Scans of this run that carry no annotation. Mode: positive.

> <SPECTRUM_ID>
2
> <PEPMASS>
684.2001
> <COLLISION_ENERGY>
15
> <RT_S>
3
147.0640 <26%>
149.0454 <5%>
207.0327 <41%>
221.0842 <61%>
222.0794 <4%>
222.0853 <14%>
266.9988 <32%>
268.0009 <5%>
268.9956 <5%>
281.0450 <7%>
281.0508 <24%>
282.0519 <11%>
324.9872 <21%>
341.0169 <100%>
342.0186 <36%>
343.0116 <19%>
343.0182 <8%>
355.0701 <38%>
356.0692 <21%>
357.0725 <5%>
359.0287 <5%>
400.9827 <20%>
402.9839 <10%>
429.0870 <48%>
430.0905 <15%>
431.0842 <11%>
431.0949 <6%>
684.1934 <16%>
END

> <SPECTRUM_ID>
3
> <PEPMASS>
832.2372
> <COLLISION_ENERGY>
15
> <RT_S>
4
147.0647 <13%>
149.0437 <8%>
207.0323 <18%>
221.0847 <47%>
222.0847 <15%>
223.0807 <7%>
225.0411 <6%>
266.9979 <19%>
268.0006 <6%>
281.0498 <74%>
282.0497 <6%>
282.0546 <11%>
283.0481 <8%>
326.9669 <13%>
341.0171 <25%>
342.0168 <13%>
343.0110 <7%>
355.0681 <100%>
356.0706 <31%>
357.0657 <15%>
358.0742 <6%>
400.9842 <12%>
415.0325 <16%>
417.0381 <6%>
429.0846 <7%>
429.0934 <8%>
430.0898 <5%>
832.2459 <10%>
END

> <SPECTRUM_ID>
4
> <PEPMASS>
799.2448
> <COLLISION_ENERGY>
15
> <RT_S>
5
124.9115 <100%>
281.0503 <33%>
298.7245 <36%>
303.7229 <50%>
356.0726 <32%>
400.9841 <32%>
410.6737 <61%>
410.6882 <38%>
415.2383 <33%>
416.3635 <42%>
425.4322 <72%>
429.0903 <39%>
504.4245 <39%>
513.6558 <44%>
543.4946 <53%>
597.2840 <42%>
632.0963 <33%>
699.3255 <67%>
702.4200 <33%>
703.1003 <56%>
704.8447 <49%>
723.4189 <38%>
733.9659 <53%>
738.2628 <51%>
741.0981 <33%>
753.1967 <42%>
762.3756 <42%>
770.8354 <39%>
END

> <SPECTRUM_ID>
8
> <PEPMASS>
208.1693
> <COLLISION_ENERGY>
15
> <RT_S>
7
102.9942 <3%>
111.9393 <4%>
123.0698 <5%>
135.0692 <6%>
136.0753 <7%>
138.1167 <3%>
148.0744 <8%>
149.0848 <4%>
150.0901 <3%>
161.9557 <6%>
162.0912 <11%>
163.0992 <6%>
165.1372 <3%>
171.0846 <3%>
171.1930 <3%>
176.1073 <19%>
177.1132 <17%>
178.1218 <36%>
181.0401 <3%>
192.1366 <29%>
192.1424 <19%>
192.9864 <4%>
193.1225 <3%>
193.1447 <68%>
193.1716 <5%>
194.1476 <4%>
203.9894 <3%>
208.1682 <100%>
END

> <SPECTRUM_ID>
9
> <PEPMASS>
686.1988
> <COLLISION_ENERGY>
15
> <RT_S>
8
147.0630 <10%>
147.0678 <10%>
207.0345 <46%>
208.0347 <19%>
221.0840 <36%>
222.0842 <11%>
266.9984 <29%>
281.0543 <13%>
282.0560 <17%>
283.0481 <14%>
324.9866 <10%>
325.9855 <17%>
326.9861 <15%>
341.0172 <100%>
342.0158 <74%>
343.0054 <16%>
343.0149 <65%>
344.0130 <23%>
355.0650 <31%>
356.0684 <35%>
357.0686 <41%>
400.9795 <14%>
402.9849 <10%>
429.0811 <16%>
429.0888 <25%>
430.0893 <47%>
431.0823 <49%>
686.1997 <18%>
END

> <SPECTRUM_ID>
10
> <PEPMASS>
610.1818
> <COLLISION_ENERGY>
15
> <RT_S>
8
147.0668 <25%>
148.0658 <7%>
207.0334 <8%>
221.0818 <35%>
221.0900 <7%>
222.0834 <9%>
223.0815 <5%>
250.9628 <10%>
265.0230 <9%>
266.9985 <85%>
267.9928 <6%>
268.9972 <16%>
281.0511 <59%>
282.0545 <12%>
283.0456 <18%>
285.0088 <11%>
326.9587 <12%>
339.0388 <7%>
355.0688 <100%>
356.0714 <29%>
384.9487 <8%>
400.9759 <7%>
400.9841 <9%>
402.9738 <11%>
402.9921 <10%>
415.0359 <17%>
473.5418 <5%>
489.0596 <6%>
END

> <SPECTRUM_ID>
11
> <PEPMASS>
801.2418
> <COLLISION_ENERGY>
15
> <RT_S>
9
177.1634 <49%>
183.1151 <47%>
235.1469 <92%>
320.7138 <41%>
356.7673 <69%>
375.1772 <59%>
416.7236 <88%>
419.2006 <63%>
461.3918 <100%>
465.2721 <51%>
482.6512 <78%>
499.1466 <49%>
499.6713 <71%>
504.1137 <49%>
519.4005 <47%>
531.4332 <75%>
566.2202 <75%>
571.8598 <53%>
591.8608 <41%>
624.2955 <65%>
680.7801 <55%>
703.9964 <71%>
705.2252 <51%>
731.7687 <49%>
770.3142 <73%>
771.0699 <43%>
787.4069 <78%>
794.5436 <55%>
END

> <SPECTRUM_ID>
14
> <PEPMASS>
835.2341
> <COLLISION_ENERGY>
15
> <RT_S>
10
102.8567 <10%>
147.0662 <11%>
207.0338 <18%>
221.0840 <69%>
222.0844 <12%>
266.9996 <26%>
268.0005 <22%>
281.0490 <23%>
281.0536 <39%>
282.0497 <25%>
283.0486 <31%>
284.0445 <12%>
289.8177 <11%>
327.2827 <12%>
342.0203 <12%>
343.0085 <15%>
355.0698 <100%>
356.0652 <25%>
356.0719 <34%>
357.0685 <91%>
358.0670 <26%>
359.0357 <11%>
359.0688 <23%>
362.2157 <22%>
417.0390 <11%>
706.9884 <10%>
745.0456 <12%>
835.2353 <32%>
END

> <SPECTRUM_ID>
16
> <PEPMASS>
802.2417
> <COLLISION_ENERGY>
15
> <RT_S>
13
176.8814 <100%>
184.0686 <12%>
184.0754 <78%>
217.1342 <92%>
314.1121 <18%>
330.1482 <25%>
332.3304 <32%>
429.8879 <36%>
453.3907 <19%>
456.9866 <25%>
470.8081 <27%>
472.2093 <52%>
518.2677 <23%>
588.4416 <18%>
592.1527 <40%>
645.1158 <57%>
679.8404 <19%>
696.3611 <29%>
712.5058 <42%>
716.1535 <99%>
724.4620 <21%>
734.4852 <44%>
744.6827 <31%>
768.6503 <19%>
784.5179 <19%>
784.7160 <34%>
END

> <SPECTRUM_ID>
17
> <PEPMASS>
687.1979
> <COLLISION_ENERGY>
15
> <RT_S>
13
147.0663 <63%>
149.0437 <20%>
207.0295 <32%>
209.0271 <16%>
221.0825 <36%>
222.0826 <21%>
223.0807 <22%>
226.0378 <14%>
267.9987 <21%>
268.9970 <28%>
281.0449 <18%>
283.0506 <50%>
324.9816 <15%>
325.9852 <19%>
341.0174 <71%>
342.0181 <51%>
343.0069 <33%>
343.0141 <100%>
344.0155 <25%>
345.0106 <29%>
356.0761 <17%>
357.0687 <32%>
359.0242 <15%>
385.4487 <19%>
431.0861 <86%>
432.0793 <45%>
434.0815 <13%>
687.2000 <15%>
END

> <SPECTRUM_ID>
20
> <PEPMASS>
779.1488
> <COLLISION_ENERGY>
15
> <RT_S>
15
175.9771 <8%>
333.3989 <8%>
353.2903 <8%>
397.8614 <14%>
412.2353 <11%>
417.9424 <8%>
434.7341 <11%>
496.1371 <7%>
499.9580 <9%>
508.4338 <7%>
514.4473 <8%>
521.8162 <7%>
527.7316 <11%>
530.5210 <8%>
546.8495 <7%>
549.8441 <7%>
563.0450 <7%>
580.5398 <7%>
596.8535 <11%>
601.8987 <8%>
616.9631 <8%>
623.4773 <9%>
640.8244 <10%>
671.8523 <7%>
711.1002 <8%>
732.2536 <7%>
773.1266 <7%>
779.1422 <100%>
END

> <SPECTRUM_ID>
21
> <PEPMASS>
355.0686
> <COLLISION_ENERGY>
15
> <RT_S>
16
155.0816 <11%>
156.8918 <12%>
175.0609 <18%>
190.9968 <12%>
217.1464 <13%>
250.9675 <84%>
250.9737 <24%>
266.9983 <100%>
268.0002 <43%>
268.9759 <11%>
269.9786 <22%>
269.9945 <14%>
285.0107 <11%>
285.1109 <14%>
313.0652 <14%>
315.1046 <20%>
323.0114 <17%>
324.3286 <14%>
324.9787 <15%>
324.9861 <44%>
326.9825 <14%>
326.9987 <21%>
327.2770 <11%>
328.0033 <23%>
330.1316 <14%>
340.9781 <16%>
341.0176 <22%>
342.3810 <25%>
END

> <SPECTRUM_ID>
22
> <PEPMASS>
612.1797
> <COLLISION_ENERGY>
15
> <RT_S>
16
147.0660 <48%>
148.0680 <14%>
221.0823 <37%>
222.0822 <12%>
223.0839 <13%>
266.9972 <41%>
267.0042 <17%>
267.9993 <63%>
268.9942 <35%>
281.0441 <14%>
281.0523 <55%>
282.0461 <14%>
282.0555 <19%>
283.0471 <35%>
287.9655 <11%>
327.9658 <24%>
342.0229 <12%>
355.0690 <76%>
356.0734 <75%>
357.0684 <100%>
358.0656 <17%>
358.0759 <13%>
400.9840 <21%>
401.9879 <11%>
402.9756 <22%>
417.0388 <30%>
520.5765 <15%>
612.1725 <16%>
END

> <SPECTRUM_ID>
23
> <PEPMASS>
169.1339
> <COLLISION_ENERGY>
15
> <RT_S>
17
125.0474 <70%>
141.1383 <54%>
151.0958 <43%>
154.0612 <73%>
156.0835 <62%>
169.1376 <100%>
END

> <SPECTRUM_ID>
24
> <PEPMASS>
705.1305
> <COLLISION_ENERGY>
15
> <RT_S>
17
114.8928 <5%>
180.8732 <5%>
223.0658 <6%>
260.7562 <6%>
269.2492 <7%>
283.0528 <12%>
288.1187 <7%>
297.2042 <5%>
306.7938 <5%>
319.8104 <7%>
331.2282 <5%>
348.3536 <7%>
394.3567 <16%>
427.2125 <4%>
439.2854 <4%>
478.1601 <5%>
499.1563 <6%>
506.7472 <9%>
508.6629 <7%>
518.6682 <5%>
537.4783 <5%>
538.4835 <13%>
589.8817 <10%>
594.9540 <10%>
606.2766 <8%>
624.5034 <5%>
680.5815 <7%>
705.1332 <100%>
END

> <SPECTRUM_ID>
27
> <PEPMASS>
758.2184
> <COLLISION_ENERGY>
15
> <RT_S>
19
147.0660 <17%>
149.0431 <8%>
207.0327 <17%>
208.0312 <6%>
209.8150 <12%>
221.0836 <36%>
222.0833 <6%>
265.0196 <4%>
267.0015 <6%>
281.0506 <100%>
282.0445 <5%>
282.0529 <19%>
283.0491 <13%>
324.9847 <8%>
326.9598 <8%>
326.9676 <9%>
341.0182 <38%>
342.0179 <12%>
343.0156 <9%>
355.0694 <15%>
356.0667 <6%>
415.0338 <16%>
416.0386 <4%>
429.0880 <17%>
503.1049 <9%>
504.1129 <8%>
505.0984 <4%>
758.2231 <8%>
END

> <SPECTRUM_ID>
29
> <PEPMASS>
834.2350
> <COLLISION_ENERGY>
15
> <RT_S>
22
147.0661 <16%>
149.0432 <9%>
207.0319 <30%>
221.0853 <79%>
222.0871 <16%>
223.0820 <11%>
266.9970 <26%>
268.9947 <14%>
281.0482 <70%>
281.0574 <16%>
282.0533 <36%>
283.0464 <22%>
285.0065 <9%>
327.9632 <9%>
341.0173 <20%>
342.0107 <10%>
343.0116 <9%>
343.0211 <8%>
355.0690 <100%>
356.0603 <10%>
356.0688 <36%>
357.0600 <20%>
357.0701 <24%>
358.0644 <12%>
415.0327 <9%>
416.0351 <9%>
429.0852 <10%>
834.2344 <21%>
END

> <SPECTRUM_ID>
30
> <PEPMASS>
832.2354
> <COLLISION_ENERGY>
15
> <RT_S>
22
147.0658 <13%>
148.0666 <6%>
149.0440 <11%>
207.0327 <12%>
221.0851 <53%>
222.0848 <6%>
225.0413 <5%>
266.9993 <28%>
281.0497 <71%>
282.0514 <11%>
283.0481 <10%>
326.9644 <5%>
341.0129 <23%>
342.0155 <6%>
343.0088 <4%>
355.0684 <100%>
356.0695 <23%>
357.0670 <13%>
358.0654 <5%>
400.9853 <5%>
401.9806 <4%>
415.0271 <4%>
415.0409 <7%>
416.0340 <4%>
429.0824 <8%>
430.0865 <5%>
503.1108 <4%>
832.2310 <10%>
END

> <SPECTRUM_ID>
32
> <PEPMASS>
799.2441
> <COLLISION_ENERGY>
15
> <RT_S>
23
139.9548 <51%>
161.8784 <100%>
191.9976 <56%>
262.9464 <68%>
267.7621 <54%>
396.2805 <57%>
423.3899 <49%>
431.4915 <81%>
514.4927 <50%>
532.2597 <66%>
544.4915 <53%>
557.3302 <59%>
589.3509 <50%>
594.6125 <64%>
605.8306 <66%>
614.2614 <76%>
625.8448 <63%>
626.6626 <70%>
639.1158 <81%>
694.4991 <68%>
724.2269 <66%>
728.5325 <52%>
734.4672 <58%>
744.0758 <62%>
756.4293 <54%>
774.4528 <64%>
780.1299 <52%>
787.3976 <54%>
END

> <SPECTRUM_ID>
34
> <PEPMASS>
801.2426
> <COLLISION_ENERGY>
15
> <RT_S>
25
112.8921 <44%>
114.8956 <59%>
228.1353 <36%>
270.8106 <36%>
296.8728 <35%>
307.1691 <36%>
314.7919 <51%>
323.1620 <33%>
329.9049 <36%>
334.7035 <47%>
336.9986 <56%>
339.3286 <42%>
378.8691 <33%>
389.0610 <37%>
389.9172 <36%>
414.0600 <100%>
416.3635 <51%>
435.7924 <37%>
493.2501 <35%>
519.7141 <44%>
529.0629 <41%>
634.2655 <41%>
645.1914 <37%>
687.9049 <44%>
694.4000 <67%>
740.5446 <40%>
743.1422 <44%>
786.5086 <36%>
END

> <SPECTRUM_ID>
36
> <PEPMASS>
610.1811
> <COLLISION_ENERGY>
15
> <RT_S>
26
147.0648 <26%>
207.0324 <7%>
221.0836 <56%>
221.0892 <16%>
249.2403 <5%>
250.9688 <6%>
265.0156 <6%>
266.9999 <74%>
267.9984 <9%>
268.9960 <10%>
281.0508 <49%>
282.0468 <15%>
283.0491 <13%>
299.0712 <5%>
311.2951 <5%>
326.9658 <10%>
355.0603 <15%>
355.0702 <100%>
356.0710 <33%>
357.0586 <6%>
357.0678 <19%>
369.6804 <9%>
384.9557 <6%>
400.9796 <7%>
400.9881 <6%>
401.9883 <9%>
402.9771 <6%>
610.1780 <8%>
END

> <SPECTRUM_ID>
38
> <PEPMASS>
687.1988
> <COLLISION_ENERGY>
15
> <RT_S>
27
147.0652 <17%>
200.0481 <15%>
207.0315 <28%>
209.0284 <17%>
209.0329 <15%>
221.0826 <21%>
222.0864 <16%>
223.0812 <23%>
266.0872 <12%>
268.9981 <21%>
269.2780 <15%>
281.0455 <22%>
341.0207 <37%>
342.0119 <14%>
343.0163 <100%>
344.0161 <34%>
345.0140 <16%>
356.0735 <17%>
357.0648 <32%>
429.0771 <14%>
430.0810 <16%>
431.0823 <45%>
432.0912 <18%>
433.0900 <16%>
433.1431 <17%>
609.7327 <14%>
665.2025 <17%>
687.2037 <17%>
END

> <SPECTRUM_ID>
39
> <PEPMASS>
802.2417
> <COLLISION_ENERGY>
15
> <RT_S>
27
221.0836 <41%>
335.0937 <80%>
335.3281 <87%>
353.3150 <57%>
378.8228 <57%>
386.7027 <69%>
387.9025 <44%>
424.7279 <41%>
460.7208 <37%>
497.0430 <36%>
502.4155 <35%>
510.0387 <43%>
542.8043 <47%>
548.9233 <67%>
561.1356 <53%>
570.8041 <41%>
572.4926 <100%>
578.8820 <47%>
584.3292 <49%>
637.2393 <52%>
644.9791 <43%>
646.2628 <75%>
659.3740 <40%>
676.0515 <60%>
719.3143 <35%>
765.2689 <51%>
766.7309 <52%>
800.5074 <72%>
END

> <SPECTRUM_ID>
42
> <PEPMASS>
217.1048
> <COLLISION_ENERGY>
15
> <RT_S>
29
105.0713 <100%>
108.0655 <39%>
120.0909 <30%>
121.1028 <42%>
141.0687 <35%>
148.0847 <30%>
149.1076 <46%>
161.1063 <67%>
175.0956 <37%>
177.0851 <37%>
184.0656 <30%>
200.0625 <44%>
203.0286 <51%>
217.1081 <33%>
END

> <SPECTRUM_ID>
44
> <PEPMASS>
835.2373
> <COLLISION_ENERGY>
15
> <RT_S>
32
147.0647 <39%>
207.0302 <33%>
209.0308 <18%>
221.0820 <52%>
222.0894 <31%>
223.0802 <28%>
225.0410 <18%>
267.0051 <21%>
267.9930 <24%>
268.0026 <20%>
281.0486 <57%>
281.0551 <51%>
282.0531 <70%>
283.0467 <70%>
324.9870 <30%>
341.0148 <32%>
341.0215 <23%>
342.0156 <31%>
355.0687 <93%>
356.0703 <57%>
357.0608 <41%>
357.0681 <100%>
358.0723 <33%>
402.9845 <22%>
417.0366 <35%>
564.4724 <25%>
714.8527 <18%>
835.2357 <22%>
END

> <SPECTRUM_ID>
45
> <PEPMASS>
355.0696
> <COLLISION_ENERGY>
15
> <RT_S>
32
178.9663 <8%>
197.1288 <8%>
214.7478 <16%>
222.9316 <9%>
225.0491 <11%>
232.2058 <9%>
236.7690 <16%>
244.0381 <14%>
250.9698 <100%>
251.1251 <19%>
264.2310 <9%>
266.9952 <11%>
267.0018 <8%>
267.3318 <11%>
268.9997 <46%>
269.9823 <15%>
280.8396 <16%>
293.2337 <9%>
298.0195 <9%>
303.8997 <16%>
309.1003 <19%>
324.9851 <16%>
324.9947 <13%>
325.9965 <8%>
326.9748 <10%>
326.9868 <17%>
326.9984 <18%>
341.0264 <18%>
END

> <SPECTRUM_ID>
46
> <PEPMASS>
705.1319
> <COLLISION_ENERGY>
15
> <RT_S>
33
112.8977 <7%>
131.0124 <7%>
135.1036 <6%>
169.9366 <12%>
176.8761 <6%>
178.8786 <6%>
198.8879 <11%>
211.0888 <15%>
255.2337 <14%>
280.2612 <14%>
343.3956 <7%>
348.7691 <6%>
385.1398 <10%>
401.2699 <7%>
422.1585 <6%>
447.0144 <15%>
482.7118 <14%>
509.1850 <11%>
511.5415 <10%>
547.7141 <21%>
550.1169 <7%>
606.5845 <6%>
625.0841 <8%>
648.4106 <9%>
648.4507 <6%>
652.9991 <7%>
671.3896 <6%>
705.1309 <100%>
END

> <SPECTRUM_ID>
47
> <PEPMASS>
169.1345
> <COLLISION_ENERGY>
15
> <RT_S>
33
117.3452 <100%>
151.0953 <41%>
169.1323 <54%>
END

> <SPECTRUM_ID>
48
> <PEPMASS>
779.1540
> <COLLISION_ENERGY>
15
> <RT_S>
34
112.8953 <12%>
118.8458 <10%>
147.0649 <8%>
211.0639 <7%>
220.2133 <7%>
267.0038 <7%>
279.9024 <8%>
280.9853 <6%>
285.1491 <4%>
356.0707 <6%>
364.7260 <8%>
425.3273 <5%>
448.1196 <6%>
490.3956 <5%>
509.4508 <4%>
522.4578 <5%>
535.4772 <13%>
553.7206 <7%>
554.1010 <9%>
566.0192 <6%>
576.9156 <11%>
604.6428 <5%>
607.4703 <6%>
655.1119 <6%>
688.5942 <8%>
755.8018 <5%>
767.5574 <8%>
779.1475 <100%>
END

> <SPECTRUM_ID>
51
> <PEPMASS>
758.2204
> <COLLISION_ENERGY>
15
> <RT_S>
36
147.0657 <27%>
149.0451 <7%>
207.0324 <18%>
208.0319 <4%>
221.0846 <22%>
222.0876 <4%>
266.9993 <19%>
281.0510 <100%>
282.0520 <24%>
283.0482 <11%>
299.0605 <4%>
326.9662 <15%>
341.0184 <45%>
342.0168 <17%>
343.0151 <8%>
355.0694 <11%>
356.0707 <6%>
357.0735 <5%>
359.0279 <4%>
415.0349 <15%>
416.0338 <5%>
417.0352 <4%>
429.0904 <17%>
430.0862 <4%>
430.0957 <4%>
503.1071 <13%>
505.1051 <4%>
758.2186 <15%>
END

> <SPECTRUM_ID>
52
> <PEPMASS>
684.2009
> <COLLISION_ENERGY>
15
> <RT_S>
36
147.0665 <36%>
149.0433 <5%>
207.0320 <33%>
208.0344 <10%>
221.0815 <17%>
221.0873 <23%>
222.0855 <7%>
266.9995 <37%>
267.9988 <8%>
281.0493 <17%>
281.0549 <8%>
282.0534 <6%>
324.9861 <16%>
341.0174 <100%>
342.0170 <46%>
343.0137 <14%>
343.0240 <12%>
355.0693 <26%>
356.0662 <8%>
356.0732 <5%>
357.0686 <6%>
400.9810 <13%>
401.9830 <5%>
402.9797 <5%>
429.0881 <63%>
430.0914 <21%>
431.0781 <5%>
431.0880 <11%>
END

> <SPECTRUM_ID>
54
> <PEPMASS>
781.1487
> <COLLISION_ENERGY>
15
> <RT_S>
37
112.8976 <13%>
184.0751 <10%>
197.1885 <12%>
227.1972 <20%>
263.9889 <15%>
287.0071 <11%>
303.2256 <17%>
351.0588 <9%>
397.0958 <11%>
397.8593 <13%>
399.4425 <10%>
473.2321 <21%>
479.4378 <13%>
509.4518 <34%>
510.4518 <9%>
510.4635 <9%>
521.4578 <22%>
522.4536 <9%>
536.5806 <13%>
589.4080 <11%>
621.5255 <10%>
638.4846 <11%>
666.6210 <9%>
750.4402 <13%>
764.4789 <23%>
771.0190 <12%>
777.0691 <13%>
781.1506 <100%>
END

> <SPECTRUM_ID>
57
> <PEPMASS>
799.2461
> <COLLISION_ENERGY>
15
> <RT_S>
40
112.8951 <100%>
114.8948 <24%>
160.9006 <25%>
207.0262 <29%>
244.2284 <33%>
279.8732 <27%>
307.2614 <34%>
337.8813 <23%>
339.3281 <24%>
366.2101 <22%>
374.7403 <22%>
376.7525 <22%>
386.3500 <30%>
421.2256 <23%>
440.2676 <39%>
510.4099 <25%>
545.3709 <42%>
549.6340 <22%>
600.4758 <27%>
623.1718 <24%>
638.9062 <27%>
663.1183 <28%>
712.3659 <29%>
740.2172 <25%>
745.3023 <46%>
774.6449 <24%>
774.6639 <24%>
775.6497 <24%>
END

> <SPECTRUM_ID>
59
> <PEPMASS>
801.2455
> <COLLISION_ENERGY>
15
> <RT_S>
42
121.0969 <95%>
167.0655 <38%>
187.1119 <82%>
200.0984 <49%>
207.0294 <51%>
221.0850 <38%>
281.2454 <54%>
366.2633 <62%>
389.7107 <67%>
403.2859 <92%>
429.0847 <41%>
451.1949 <69%>
505.3908 <51%>
519.4080 <49%>
524.4747 <64%>
541.1232 <36%>
550.9766 <59%>
601.5903 <90%>
604.5233 <44%>
624.3267 <41%>
629.7957 <100%>
642.6359 <74%>
666.4146 <49%>
668.5659 <67%>
679.7547 <72%>
732.9262 <36%>
744.4783 <85%>
799.6811 <54%>
END

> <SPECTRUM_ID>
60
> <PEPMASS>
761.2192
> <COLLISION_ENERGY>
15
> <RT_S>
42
147.0664 <35%>
207.0303 <11%>
221.0830 <32%>
222.0815 <12%>
223.0814 <21%>
250.9740 <12%>
268.0015 <16%>
268.9939 <11%>
281.0490 <94%>
281.0554 <35%>
282.0508 <79%>
283.0492 <100%>
284.0463 <24%>
284.0564 <12%>
326.9630 <13%>
326.9817 <17%>
341.0164 <19%>
341.0252 <12%>
342.0154 <21%>
343.0155 <49%>
355.0659 <17%>
355.0740 <24%>
357.0687 <21%>
417.0280 <13%>
418.0355 <13%>
431.0923 <12%>
505.1034 <20%>
761.2109 <24%>
END

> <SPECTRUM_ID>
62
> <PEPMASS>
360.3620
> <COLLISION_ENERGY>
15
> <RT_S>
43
126.1314 <9%>
145.1328 <9%>
147.0562 <12%>
194.2189 <13%>
198.9721 <14%>
205.1526 <12%>
206.0345 <9%>
248.1772 <13%>
268.2975 <100%>
269.2959 <12%>
269.3028 <24%>
289.9625 <17%>
298.0228 <10%>
298.9893 <9%>
304.1510 <9%>
310.7297 <10%>
318.7935 <24%>
320.9139 <11%>
326.9870 <9%>
327.9605 <20%>
330.1843 <16%>
336.1289 <10%>
338.7551 <9%>
342.4240 <12%>
352.3937 <12%>
354.6843 <9%>
357.8610 <11%>
360.3594 <62%>
END

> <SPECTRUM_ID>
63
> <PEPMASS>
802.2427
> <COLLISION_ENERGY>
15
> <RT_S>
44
137.9072 <54%>
176.8739 <51%>
177.1162 <41%>
184.0720 <38%>
241.2201 <44%>
277.2212 <47%>
360.9961 <82%>
422.7806 <35%>
433.0356 <53%>
468.2954 <75%>
472.1211 <37%>
483.9415 <43%>
513.2181 <44%>
519.4408 <38%>
524.5688 <53%>
555.2548 <47%>
561.3885 <47%>
572.8971 <47%>
594.0634 <77%>
609.8829 <100%>
621.5966 <44%>
641.5224 <58%>
642.0153 <48%>
647.1420 <46%>
688.8900 <42%>
726.0757 <48%>
753.9180 <53%>
760.5159 <72%>
END

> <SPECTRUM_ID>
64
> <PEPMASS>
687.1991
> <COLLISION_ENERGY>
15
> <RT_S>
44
147.0665 <71%>
207.0330 <85%>
209.0313 <49%>
221.0873 <42%>
222.0831 <53%>
222.0885 <33%>
223.0818 <82%>
266.9994 <37%>
267.0078 <55%>
268.9980 <38%>
281.0538 <32%>
282.0536 <21%>
283.0481 <19%>
325.9886 <19%>
341.0142 <100%>
341.0212 <35%>
342.0159 <49%>
342.0227 <24%>
343.0146 <83%>
343.0239 <60%>
344.0159 <58%>
355.0717 <25%>
357.0659 <56%>
400.9884 <27%>
429.0894 <27%>
431.0772 <62%>
431.0943 <26%>
432.0880 <47%>
END

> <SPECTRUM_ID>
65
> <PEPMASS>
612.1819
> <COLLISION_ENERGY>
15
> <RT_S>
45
147.0674 <26%>
209.0295 <18%>
221.0808 <23%>
222.0838 <30%>
223.0835 <21%>
224.0840 <16%>
266.9977 <94%>
267.9980 <19%>
268.9977 <29%>
281.0516 <47%>
282.0480 <66%>
282.0598 <17%>
282.3535 <20%>
283.0481 <30%>
284.0501 <23%>
306.1494 <19%>
312.2231 <27%>
326.9691 <21%>
355.0680 <100%>
356.0743 <67%>
357.0598 <17%>
357.0679 <90%>
358.0678 <24%>
371.0518 <19%>
398.7562 <16%>
401.9775 <16%>
401.9883 <19%>
415.0372 <25%>
END

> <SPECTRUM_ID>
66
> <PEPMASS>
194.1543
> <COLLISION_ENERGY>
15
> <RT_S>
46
107.0864 <36%>
108.0407 <45%>
117.0733 <54%>
131.0720 <67%>
136.1138 <51%>
139.1238 <38%>
140.1258 <49%>
149.1104 <67%>
163.0948 <100%>
164.0829 <41%>
164.1026 <20%>
164.1076 <62%>
164.1131 <79%>
165.1117 <79%>
166.1563 <54%>
170.0579 <59%>
178.1216 <44%>
179.1182 <79%>
END

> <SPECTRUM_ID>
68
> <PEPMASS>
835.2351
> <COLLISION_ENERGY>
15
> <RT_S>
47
147.0633 <10%>
207.0318 <25%>
221.0846 <52%>
222.0835 <13%>
222.0890 <16%>
223.0814 <37%>
266.9942 <12%>
267.0018 <29%>
268.9993 <10%>
281.0528 <76%>
282.0514 <49%>
283.0471 <23%>
283.0569 <14%>
341.0150 <17%>
343.0141 <21%>
355.0724 <82%>
356.0656 <18%>
356.0742 <13%>
357.0678 <100%>
358.0741 <21%>
388.3549 <14%>
402.9846 <14%>
537.6249 <17%>
568.1456 <11%>
741.3909 <10%>
833.2466 <11%>
835.2288 <27%>
835.2446 <25%>
END

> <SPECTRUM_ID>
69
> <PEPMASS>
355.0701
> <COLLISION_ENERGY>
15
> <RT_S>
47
134.9968 <26%>
184.0861 <25%>
203.1017 <24%>
218.7893 <29%>
222.9412 <35%>
223.1794 <37%>
223.9372 <27%>
240.9504 <45%>
250.8764 <23%>
250.9452 <29%>
250.9652 <100%>
254.9787 <39%>
255.9590 <33%>
267.0004 <29%>
267.9992 <88%>
268.9963 <48%>
284.2592 <25%>
311.9645 <25%>
321.7122 <27%>
324.9899 <32%>
326.9630 <25%>
330.3616 <56%>
339.2406 <51%>
339.3502 <27%>
341.0180 <35%>
345.0477 <27%>
351.1413 <43%>
355.0662 <33%>
END

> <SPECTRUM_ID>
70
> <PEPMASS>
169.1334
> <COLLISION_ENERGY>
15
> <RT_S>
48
108.0476 <100%>
159.2377 <54%>
169.1311 <54%>
END

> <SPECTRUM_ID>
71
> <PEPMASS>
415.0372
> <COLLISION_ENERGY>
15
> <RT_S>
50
135.0143 <40%>
135.9760 <51%>
190.8611 <53%>
200.8813 <45%>
257.7758 <35%>
273.2575 <43%>
291.1918 <69%>
296.8615 <49%>
296.9171 <59%>
298.9135 <53%>
311.2079 <33%>
326.7730 <31%>
326.9601 <42%>
326.9660 <68%>
328.9572 <100%>
328.9656 <63%>
329.1200 <96%>
329.9736 <57%>
331.9710 <69%>
344.9662 <29%>
384.9584 <80%>
386.9693 <31%>
399.0090 <43%>
400.9741 <71%>
402.0251 <39%>
402.2373 <65%>
END

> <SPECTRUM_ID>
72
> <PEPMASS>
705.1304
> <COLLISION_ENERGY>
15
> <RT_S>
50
109.1027 <10%>
112.8957 <17%>
160.8983 <7%>
196.9478 <10%>
305.0969 <7%>
306.2627 <10%>
318.8145 <7%>
354.1651 <5%>
396.2889 <6%>
508.4275 <9%>
586.1967 <6%>
604.8137 <5%>
628.5003 <6%>
653.1479 <8%>
661.6642 <11%>
664.5254 <8%>
673.4600 <9%>
674.9706 <7%>
678.5875 <7%>
705.1298 <100%>
END

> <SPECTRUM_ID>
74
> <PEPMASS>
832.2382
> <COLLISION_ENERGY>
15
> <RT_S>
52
147.0668 <19%>
148.0645 <4%>
207.0323 <17%>
221.0850 <43%>
225.0428 <5%>
266.9979 <24%>
267.9998 <5%>
281.0513 <67%>
282.0536 <23%>
283.0449 <5%>
283.0510 <4%>
326.9666 <9%>
327.9642 <7%>
339.0433 <3%>
341.0164 <29%>
342.0117 <5%>
342.0229 <4%>
355.0692 <100%>
356.0700 <40%>
357.0638 <8%>
357.0715 <5%>
400.9820 <6%>
402.9791 <3%>
415.0326 <11%>
429.0935 <4%>
503.0962 <4%>
503.1094 <6%>
832.2325 <7%>
END

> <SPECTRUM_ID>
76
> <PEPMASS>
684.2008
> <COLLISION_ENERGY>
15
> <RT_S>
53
147.0658 <27%>
149.0446 <7%>
207.0326 <26%>
221.0842 <45%>
222.0866 <7%>
225.0398 <5%>
266.9950 <10%>
267.0005 <24%>
267.9983 <6%>
281.0514 <22%>
281.0575 <8%>
282.0532 <7%>
324.9861 <16%>
325.9873 <7%>
341.0178 <100%>
342.0183 <34%>
343.0158 <18%>
355.0638 <17%>
355.0714 <41%>
356.0713 <13%>
357.0695 <5%>
359.0240 <6%>
400.9816 <24%>
401.9860 <5%>
429.0888 <54%>
430.0892 <19%>
431.0863 <16%>
684.2018 <15%>
END

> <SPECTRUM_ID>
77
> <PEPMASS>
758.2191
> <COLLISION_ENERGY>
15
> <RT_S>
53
147.0660 <18%>
149.0450 <10%>
207.0321 <27%>
221.0843 <33%>
265.0209 <5%>
266.9942 <8%>
267.0010 <7%>
268.9980 <4%>
281.0515 <100%>
282.0525 <28%>
283.0515 <10%>
299.0610 <5%>
326.9599 <7%>
326.9694 <13%>
341.0176 <39%>
342.0181 <16%>
355.0688 <13%>
356.0683 <6%>
415.0358 <21%>
416.0350 <4%>
429.0893 <9%>
430.0839 <4%>
430.0962 <6%>
431.0808 <5%>
503.1071 <13%>
504.0964 <5%>
505.1082 <7%>
758.2200 <12%>
END

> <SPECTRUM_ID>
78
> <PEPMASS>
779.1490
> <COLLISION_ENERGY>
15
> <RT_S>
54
122.8520 <17%>
147.0652 <10%>
176.8758 <6%>
184.0746 <7%>
250.2190 <19%>
311.8691 <6%>
353.1852 <7%>
367.1083 <7%>
374.6518 <6%>
379.3709 <8%>
399.6849 <6%>
404.1127 <7%>
431.0903 <8%>
458.7575 <11%>
486.7974 <19%>
491.5671 <8%>
509.4481 <12%>
520.7391 <26%>
533.3195 <11%>
565.5175 <17%>
591.3744 <10%>
649.3174 <7%>
676.0112 <12%>
680.7570 <9%>
719.4990 <14%>
751.8091 <10%>
765.3126 <13%>
779.1453 <100%>
END

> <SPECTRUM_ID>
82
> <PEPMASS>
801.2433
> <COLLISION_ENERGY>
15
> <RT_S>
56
196.0993 <36%>
217.1407 <66%>
263.2456 <66%>
270.7422 <40%>
295.6912 <53%>
313.2742 <49%>
314.1649 <43%>
335.8193 <55%>
342.9231 <75%>
355.0705 <47%>
422.9019 <49%>
446.7092 <100%>
461.3639 <42%>
471.8623 <43%>
483.1767 <45%>
492.4036 <40%>
493.4149 <38%>
502.7212 <40%>
536.2734 <53%>
591.5803 <100%>
625.6171 <38%>
634.8247 <47%>
665.4099 <83%>
673.0018 <55%>
682.1964 <38%>
705.6098 <57%>
717.9297 <62%>
763.7964 <45%>
END

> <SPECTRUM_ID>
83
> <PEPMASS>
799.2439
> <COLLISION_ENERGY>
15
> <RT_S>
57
112.8945 <57%>
153.0940 <33%>
154.1236 <30%>
178.8701 <29%>
203.1444 <49%>
267.0118 <71%>
293.8340 <39%>
295.0999 <29%>
314.7894 <31%>
339.1195 <27%>
360.3839 <36%>
432.4292 <41%>
450.9387 <34%>
466.6694 <33%>
469.2033 <31%>
475.3504 <39%>
511.4023 <29%>
525.4045 <44%>
540.6931 <93%>
548.7014 <61%>
551.5003 <27%>
609.3775 <100%>
642.3975 <49%>
711.5590 <44%>
718.8640 <31%>
765.4568 <29%>
772.6204 <33%>
784.4570 <53%>
END

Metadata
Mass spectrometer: Waters SYNAPT G2-S
